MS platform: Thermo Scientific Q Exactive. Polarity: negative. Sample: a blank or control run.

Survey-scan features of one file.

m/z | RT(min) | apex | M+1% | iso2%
298.913 | 4.35 | 2.6e4 | - | -
120.017 | 4.35 | 1.1e5 | - | -
95.011 | 4.35 | 6.2e4 | - | -
145.052 | 4.35 | 4.0e4 | - | -
96.985 | 4.36 | 5.7e4 | - | -
119.061 | 4.36 | 3.9e4 | - | -
240.882 | 4.36 | 3.1e4 | - | -
180.926 | 4.36 | 1.6e5 | - | -
198.892 | 4.37 | 1.3e5 | - | -
192.876 | 4.37 | 2.2e4 | - | -
204.913 | 4.39 | 2.5e4 | - | -
304.856 | 4.39 | 2.3e4 | - | -
88.015 | 4.39 | 2.2e4 | - | -
204.970 | 4.39 | 3.0e4 | - | -
147.068 | 4.41 | 2.4e4 | - | -
140.047 | 4.41 | 2.4e4 | - | -
171.077 | 4.41 | 2.1e4 | - | -
157.989 | 4.42 | 2.4e4 | - | -
174.955 | 4.42 | 2.4e4 | - | -
194.940 | 4.42 | 2.8e4 | - | -
146.063 | 4.42 | 2.3e4 | - | -
222.937 | 4.42 | 2.3e4 | - | -
117.004 | 4.43 | 7.2e4 | - | -
254.961 | 4.43 | 2.1e4 | - | -
236.953 | 4.44 | 3.8e4 | - | -
155.036 | 4.44 | 2.3e4 | - | -
164.978 | 4.44 | 2.2e4 | - | -
169.051 | 4.44 | 2.1e4 | - | -
155.064 | 4.44 | 3.4e4 | - | -
138.031 | 4.44 | 2.3e4 | - | -
200.889 | 4.45 | 8.0e4 | - | -
182.923 | 4.45 | 5.8e4 | - | -
238.885 | 4.45 | 5.2e4 | - | -
121.039 | 4.45 | 3.0e4 | - | -
152.046 | 4.45 | 2.4e4 | - | -
225.045 | 4.46 | 2.5e4 | - | -
175.001 | 4.46 | 2.2e4 | - | -
141.020 | 4.47 | 1.4e5 | - | -
156.965 | 4.47 | 6.5e4 | - | -
102.056 | 4.47 | 2.6e4 | - | -
164.046 | 4.47 | 2.2e4 | - | -
119.077 | 4.47 | 2.2e4 | - | -
117.004 | 4.48 | 6.2e4 | - | -
346.260 | 4.48 | 2.4e4 | - | -
94.952 | 4.49 | 5.3e4 | - | -
258.848 | 4.50 | 2.8e4 | - | -
158.944 | 4.51 | 5.2e4 | - | -
190.072 | 4.51 | 3.2e4 | - | -
108.022 | 4.51 | 2.5e4 | - | -
119.061 | 4.52 | 3.9e4 | - | -
84.028 | 4.52 | 2.6e4 | - | -
125.061 | 4.53 | 2.2e4 | - | -
234.158 | 4.54 | 2.4e4 | - | -
283.870 | 4.55 | 2.9e4 | - | -
253.129 | 4.55 | 2.5e4 | - | -
117.004 | 4.56 | 7.6e4 | - | -
285.867 | 4.56 | 2.3e4 | - | -
221.067 | 4.57 | 6.3e4 | - | -
140.963 | 4.57 | 2.8e4 | - | -
278.000 | 4.58 | 3.0e4 | - | -
108.022 | 4.58 | 2.3e4 | - | -
95.011 | 4.58 | 5.1e4 | - | -
135.921 | 4.58 | 2.2e4 | - | -
176.975 | 4.59 | 7.7e4 | - | -
234.098 | 4.59 | 3.9e4 | - | -
217.898 | 4.59 | 2.2e4 | - | -
153.031 | 4.59 | 2.3e4 | - | -
109.004 | 4.60 | 2.8e4 | - | -
77.969 | 4.60 | 2.7e4 | - | -
141.020 | 4.61 | 1.2e5 | - | -
178.973 | 4.61 | 3.1e4 | - | -
190.879 | 4.61 | 2.3e4 | - | -
155.064 | 4.61 | 3.4e4 | - | -
119.061 | 4.63 | 3.9e4 | - | -
117.004 | 4.63 | 6.5e4 | - | -
141.071 | 4.64 | 2.9e4 | - | -
208.082 | 4.64 | 2.1e4 | - | -
155.063 | 4.64 | 3.0e4 | - | -
169.051 | 4.64 | 2.2e4 | - | -
93.021 | 4.66 | 3.6e4 | - | -
130.992 | 4.66 | 2.4e4 | - | -
252.930 | 4.66 | 2.2e4 | - | -
121.052 | 4.67 | 2.5e4 | - | -
158.082 | 4.67 | 2.2e4 | - | -
114.926 | 4.69 | 4.4e4 | - | -
155.064 | 4.69 | 3.4e4 | - | -
119.077 | 4.69 | 2.2e4 | - | -
117.004 | 4.70 | 7.0e4 | - | -
119.061 | 4.70 | 3.9e4 | - | -
102.056 | 4.70 | 2.3e4 | - | -
177.905 | 4.71 | 6.2e4 | - | -
134.036 | 4.72 | 1.0e5 | - | -
133.052 | 4.72 | 6.3e4 | - | -
136.052 | 4.72 | 6.2e4 | - | -
93.009 | 4.72 | 5.1e4 | - | -
186.078 | 4.72 | 4.1e4 | - | -
140.047 | 4.72 | 2.9e4 | - | -
157.061 | 4.72 | 2.8e4 | - | -
108.032 | 4.73 | 2.5e4 | - | -
163.040 | 4.74 | 2.4e4 | - | -
125.950 | 4.75 | 2.5e4 | - | -
190.879 | 4.75 | 2.2e4 | - | -
170.028 | 4.75 | 2.2e4 | - | -
106.049 | 4.76 | 2.4e4 | - | -
179.903 | 4.77 | 4.1e4 | - | -
119.025 | 4.77 | 2.2e4 | - | -
112.947 | 4.78 | 2.2e4 | - | -
117.004 | 4.78 | 7.1e4 | - | -
108.021 | 4.78 | 2.8e4 | - | -
138.031 | 4.78 | 2.5e4 | - | -
292.053 | 4.79 | 2.6e4 | - | -
119.061 | 4.80 | 3.9e4 | - | -
137.987 | 4.80 | 2.2e4 | - | -
117.004 | 4.82 | 6.8e4 | - | -
158.989 | 4.82 | 2.1e4 | - | -
289.902 | 4.83 | 2.3e4 | - | -
256.851 | 4.83 | 2.2e4 | - | -
141.020 | 4.84 | 1.4e5 | - | -
154.936 | 4.84 | 2.7e4 | - | -
95.013 | 4.84 | 3.0e4 | - | -
169.051 | 4.84 | 2.2e4 | - | -
227.165 | 4.84 | 2.1e4 | - | -
130.041 | 4.85 | 8.3e4 | - | -
108.057 | 4.85 | 2.8e4 | - | -
144.057 | 4.85 | 2.6e4 | - | -
117.004 | 4.86 | 7.0e4 | - | -
203.155 | 4.89 | 2.4e4 | - | -
272.046 | 4.89 | 2.3e4 | - | -
108.022 | 4.89 | 2.2e4 | - | -
158.046 | 4.90 | 2.3e4 | - | -
289.025 | 4.90 | 2.2e4 | - | -
155.064 | 4.91 | 3.4e4 | - | -
97.965 | 4.92 | 2.4e4 | - | -
95.013 | 4.93 | 3.7e4 | - | -
134.072 | 4.94 | 2.8e4 | - | -
108.021 | 4.94 | 2.6e4 | - | -
211.000 | 4.94 | 2.6e4 | - | -
161.936 | 4.94 | 2.3e4 | - | -
201.113 | 4.95 | 2.3e4 | - | -
119.061 | 4.97 | 3.8e4 | - | -
94.951 | 4.97 | 5.4e4 | - | -
112.947 | 4.97 | 2.5e4 | - | -
108.021 | 4.98 | 2.3e4 | - | -
126.031 | 4.98 | 2.3e4 | - | -
108.032 | 4.98 | 2.2e4 | - | -
163.015 | 4.99 | 2.4e4 | - | -
117.004 | 5.00 | 7.0e4 | - | -
176.127 | 5.02 | 2.2e4 | - | -
138.031 | 5.02 | 2.2e4 | - | -
187.134 | 5.02 | 2.2e4 | - | -
157.062 | 5.05 | 3.4e4 | - | -
108.021 | 5.05 | 2.2e4 | - | -
119.061 | 5.06 | 3.7e4 | - | -
135.921 | 5.06 | 2.6e4 | - | -
232.082 | 5.06 | 2.2e4 | - | -
215.061 | 5.06 | 2.2e4 | - | -
140.047 | 5.06 | 2.1e4 | - | -
170.028 | 5.06 | 2.1e4 | - | -
116.072 | 5.07 | 2.6e4 | - | -
97.965 | 5.07 | 2.1e4 | - | -
95.013 | 5.09 | 3.0e4 | - | -
134.072 | 5.09 | 2.2e4 | - | -
99.022 | 5.09 | 2.7e4 | - | -
204.924 | 5.11 | 5.8e4 | - | -
138.031 | 5.11 | 2.5e4 | - | -
227.165 | 5.11 | 2.1e4 | - | -
119.061 | 5.12 | 4.3e4 | - | -
254.961 | 5.12 | 2.2e4 | - | -
143.035 | 5.13 | 2.4e4 | - | -
234.158 | 5.13 | 2.4e4 | - | -
119.077 | 5.13 | 2.2e4 | - | -
208.082 | 5.14 | 2.5e4 | - | -
267.072 | 5.14 | 2.4e4 | - | -
183.037 | 5.14 | 2.2e4 | - | -
152.047 | 5.14 | 2.1e4 | - | -
94.951 | 5.14 | 5.5e4 | - | -
134.072 | 5.14 | 2.1e4 | - | -
158.989 | 5.17 | 2.1e4 | - | -
117.004 | 5.18 | 6.7e4 | - | -
153.031 | 5.19 | 2.2e4 | - | -
119.061 | 5.19 | 4.0e4 | - | -
115.999 | 5.19 | 2.3e4 | - | -
310.889 | 5.20 | 2.3e4 | - | -
116.072 | 5.20 | 2.2e4 | - | -
130.051 | 5.20 | 3.4e4 | - | -
146.909 | 5.21 | 2.2e4 | - | -
215.061 | 5.23 | 2.1e4 | - | -
95.011 | 5.24 | 5.1e4 | - | -
158.046 | 5.25 | 2.2e4 | - | -
339.927 | 5.26 | 3.3e4 | - | -
169.051 | 5.27 | 2.3e4 | - | -
140.047 | 5.27 | 4.0e4 | - | -
119.061 | 5.27 | 3.8e4 | - | -
121.052 | 5.27 | 3.5e4 | - | -
108.057 | 5.27 | 3.2e4 | - | -
186.078 | 5.27 | 2.6e4 | - | -
164.046 | 5.27 | 2.2e4 | - | -
171.077 | 5.27 | 2.2e4 | - | -
163.015 | 5.28 | 2.1e4 | - | -
163.040 | 5.28 | 2.1e4 | - | -
